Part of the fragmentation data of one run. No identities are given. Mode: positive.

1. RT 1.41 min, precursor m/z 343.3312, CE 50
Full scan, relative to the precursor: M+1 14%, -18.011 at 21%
- 53.5044 | 100.0;
- 63.7184 | 70.6;
- 71.6741 | 93.8;
- 87.2119 | 82.9;
- 89.5682 | 95.7;
- 98.6567 | 97.1;
- 148.1691 | 75.3;
- 167.3368 | 83.9;
- 169.9577 | 90.5;
- 316.5629 | 80.9

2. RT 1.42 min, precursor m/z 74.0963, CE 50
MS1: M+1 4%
- 46.0650 | 10.6;
- 74.0964 | 100.0

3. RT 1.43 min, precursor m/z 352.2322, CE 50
- 81.9220 | 100.0;
- 97.7360 | 97.0;
- 228.4277 | 95.8

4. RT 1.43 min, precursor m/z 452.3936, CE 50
- 89.0596 | 91.1;
- 175.8842 | 92.1;
- 412.8203 | 100.0;
- 431.2194 | 94.6

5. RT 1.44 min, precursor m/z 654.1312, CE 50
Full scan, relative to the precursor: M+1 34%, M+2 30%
- 130.8744 | 12.1;
- 180.0834 | 12.9;
- 498.1318 | 12.8;
- 500.1273 | 17.9;
- 501.1353 | 63.4;
- 560.1516 | 41.7;
- 593.6049 | 14.1;
- 619.1591 | 57.7;
- 654.1337 | 100.0

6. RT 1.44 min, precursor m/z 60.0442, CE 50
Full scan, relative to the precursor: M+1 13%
- 42.0338 | 1.5;
- 43.0178 | 37.3;
- 60.0443 | 100.0

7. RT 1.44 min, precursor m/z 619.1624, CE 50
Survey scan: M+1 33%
- 73.0067 | 5.1;
- 485.1191 | 11.5;
- 486.1292 | 9.2;
- 498.1436 | 12.9;
- 499.1461 | 30.8;
- 500.1484 | 44.3;
- 501.1435 | 100.0;
- 558.1633 | 7.5;
- 560.1628 | 83.5

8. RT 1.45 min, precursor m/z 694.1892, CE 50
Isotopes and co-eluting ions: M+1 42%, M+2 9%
- 468.1021 | 3.4;
- 469.1100 | 2.1;
- 482.1193 | 6.0;
- 483.1223 | 9.1;
- 496.1346 | 3.1;
- 497.1418 | 40.5;
- 498.1499 | 58.0;
- 557.0507 | 2.5;
- 557.1625 | 79.5;
- 616.1757 | 100.0

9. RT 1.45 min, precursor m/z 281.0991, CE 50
- 59.0801 | 97.7;
- 90.9610 | 87.1;
- 104.0210 | 100.0;
- 258.8608 | 98.8

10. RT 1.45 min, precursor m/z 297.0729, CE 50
- 68.5999 | 78.6;
- 102.5413 | 93.3;
- 175.3203 | 100.0

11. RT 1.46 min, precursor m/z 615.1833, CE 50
- 228.2178 | 2.5;
- 466.1078 | 3.3;
- 467.1074 | 7.0;
- 468.1137 | 3.4;
- 481.1248 | 7.5;
- 482.1331 | 14.2;
- 483.1347 | 4.4;
- 495.1440 | 9.5;
- 496.1494 | 44.6;
- 497.1553 | 71.6;
- 498.1501 | 17.7;
- 555.1680 | 6.5;
- 556.1694 | 61.9;
- 557.1658 | 16.6;
- 615.1833 | 100.0

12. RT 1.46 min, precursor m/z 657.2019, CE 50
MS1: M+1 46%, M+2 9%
- 69.7833 | 77.4;
- 80.1007 | 91.2;
- 84.3929 | 80.0;
- 94.6241 | 78.6;
- 94.8153 | 94.9;
- 203.6900 | 76.8;
- 616.1751 | 100.0

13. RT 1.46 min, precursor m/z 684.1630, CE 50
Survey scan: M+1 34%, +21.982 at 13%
- 117.9126 | 9.5;
- 165.8059 | 9.7;
- 184.9716 | 10.7;
- 238.0262 | 10.6;
- 247.2728 | 9.4;
- 498.1494 | 27.9;
- 521.1376 | 100.0;
- 594.1694 | 55.6;
- 612.1792 | 10.5;
- 656.1659 | 20.0

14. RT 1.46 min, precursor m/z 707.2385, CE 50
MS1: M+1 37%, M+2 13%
- 180.9171 | 58.5;
- 230.0603 | 65.6;
- 332.8420 | 64.0;
- 348.7479 | 57.1;
- 489.6720 | 60.0;
- 498.1522 | 100.0;
- 499.7641 | 56.1;
- 616.1772 | 79.4;
- 638.5284 | 67.8

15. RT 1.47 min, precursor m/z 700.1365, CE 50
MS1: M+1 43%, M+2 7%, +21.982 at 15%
- 86.6687 | 62.9;
- 94.4081 | 63.5;
- 151.7643 | 74.2;
- 228.4241 | 69.1;
- 250.4484 | 66.8;
- 610.1467 | 100.0;
- 617.1819 | 80.5

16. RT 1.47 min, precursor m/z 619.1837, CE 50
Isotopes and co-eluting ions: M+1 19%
- 167.9353 | 2.3;
- 205.1875 | 2.4;
- 458.0056 | 2.4;
- 470.1073 | 2.7;
- 483.1288 | 4.1;
- 484.1292 | 4.3;
- 485.1262 | 5.1;
- 486.1308 | 6.1;
- 497.1435 | 2.7;
- 498.1463 | 12.2;
- 499.1501 | 22.6;
- 500.1502 | 38.0;
- 501.1515 | 50.4;
- 558.1683 | 9.4;
- 559.1653 | 11.0;
- 560.1697 | 56.2;
- 619.1793 | 100.0

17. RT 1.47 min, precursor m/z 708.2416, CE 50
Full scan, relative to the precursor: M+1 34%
- 127.0586 | 26.6;
- 205.1964 | 28.9;
- 327.0781 | 57.0;
- 383.1355 | 55.1;
- 439.2018 | 57.9;
- 488.1720 | 24.3;
- 495.2660 | 100.0;
- 551.3295 | 85.8;
- 607.3904 | 45.7

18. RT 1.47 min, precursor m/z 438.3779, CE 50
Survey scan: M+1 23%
- 57.7593 | 46.4;
- 78.7621 | 42.5;
- 89.0596 | 100.0;
- 104.5308 | 46.9;
- 146.1263 | 55.3

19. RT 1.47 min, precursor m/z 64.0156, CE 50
- 45.6334 | 96.2;
- 49.9221 | 99.0;
- 61.8490 | 100.0

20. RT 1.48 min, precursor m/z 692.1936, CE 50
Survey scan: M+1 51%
- 88.1117 | 9.5;
- 495.1443 | 39.3;
- 496.1531 | 51.2;
- 555.1688 | 54.5;
- 614.1793 | 100.0

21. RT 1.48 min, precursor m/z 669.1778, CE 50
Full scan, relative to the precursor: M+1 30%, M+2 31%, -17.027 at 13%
- 156.9695 | 23.8;
- 331.1428 | 17.8;
- 482.9294 | 20.4;
- 497.1414 | 43.2;
- 498.1513 | 77.7;
- 557.1616 | 84.7;
- 591.4169 | 19.7;
- 616.1735 | 100.0

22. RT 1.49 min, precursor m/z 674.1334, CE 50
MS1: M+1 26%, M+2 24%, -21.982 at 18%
- 159.1699 | 24.3;
- 325.0723 | 27.8;
- 497.1421 | 32.7;
- 498.1510 | 50.0;
- 521.1420 | 39.7;
- 554.9400 | 29.2;
- 557.1683 | 57.6;
- 616.1762 | 100.0;
- 641.0429 | 34.8

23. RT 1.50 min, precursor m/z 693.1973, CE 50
- 89.9738 | 14.5;
- 140.9120 | 15.2;
- 186.7894 | 14.5;
- 292.0004 | 16.7;
- 482.1295 | 22.4;
- 483.1281 | 19.7;
- 496.1519 | 55.0;
- 497.1508 | 75.9;
- 498.1509 | 51.5;
- 556.1730 | 69.6;
- 557.1619 | 33.4;
- 615.1821 | 100.0;
- 616.1768 | 34.7;
- 665.6105 | 14.9

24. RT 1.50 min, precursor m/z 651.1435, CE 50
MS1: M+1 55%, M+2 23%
- 293.2219 | 13.4;
- 468.1050 | 13.4;
- 471.8663 | 13.8;
- 481.1096 | 21.3;
- 482.1155 | 25.6;
- 483.1268 | 58.6;
- 497.1431 | 45.6;
- 498.1489 | 37.0;
- 541.1321 | 26.6;
- 542.1414 | 34.0;
- 551.8746 | 13.1;
- 556.1581 | 25.6;
- 557.1644 | 50.0;
- 588.4910 | 14.0;
- 588.7714 | 15.7;
- 592.1367 | 14.8;
- 615.1625 | 100.0;
- 616.1728 | 22.0;
- 651.1422 | 31.1

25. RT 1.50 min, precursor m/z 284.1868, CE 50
- 89.0595 | 100.0;
- 158.8429 | 72.4;
- 204.3691 | 71.7

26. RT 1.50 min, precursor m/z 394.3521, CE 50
- 56.5027 | 100.0;
- 71.6586 | 72.8;
- 77.6907 | 81.3;
- 170.6264 | 74.3;
- 304.2117 | 80.8;
- 394.3474 | 79.9

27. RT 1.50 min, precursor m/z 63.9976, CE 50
- 44.9913 | 100.0;
- 49.9115 | 94.5

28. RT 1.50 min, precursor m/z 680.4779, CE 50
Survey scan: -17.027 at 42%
- 91.9232 | 84.0;
- 127.9936 | 88.2;
- 164.0816 | 96.0;
- 369.2087 | 95.1;
- 625.7407 | 100.0

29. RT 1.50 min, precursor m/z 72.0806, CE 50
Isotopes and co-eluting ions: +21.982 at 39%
- 55.0542 | 22.9;
- 72.0808 | 100.0

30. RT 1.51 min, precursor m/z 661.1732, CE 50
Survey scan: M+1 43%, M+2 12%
- 342.8629 | 6.4;
- 359.2861 | 6.2;
- 454.0874 | 7.5;
- 455.0953 | 8.3;
- 468.1046 | 15.0;
- 469.1128 | 17.1;
- 470.1215 | 12.6;
- 471.1267 | 9.5;
- 482.1188 | 20.6;
- 483.1274 | 31.7;
- 484.1317 | 30.3;
- 485.1414 | 86.9;
- 496.1395 | 9.7;
- 497.1411 | 57.8;
- 498.1501 | 100.0;
- 499.1503 | 11.0;
- 543.1490 | 28.7;
- 544.1547 | 80.2;
- 556.1596 | 14.6;
- 557.1625 | 70.9;
- 558.1621 | 15.3;
- 571.1819 | 13.9;
- 574.1689 | 8.0;
- 602.1595 | 12.2;
- 615.1619 | 28.2;
- 616.1790 | 45.6;
- 617.1827 | 20.3;
- 633.1773 | 15.1

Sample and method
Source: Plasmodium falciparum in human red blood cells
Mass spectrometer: Thermo Orbitrap Exploris 240
Sample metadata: strain: PfD7-GFP; treatment: vehicle (DMSO); material: red blood cells; health: infected; time: 12 h; chromatography: HILIC; Atlantis Premier BEH Z-HILIC (100 x 2.1mm, 1.7um)
Title: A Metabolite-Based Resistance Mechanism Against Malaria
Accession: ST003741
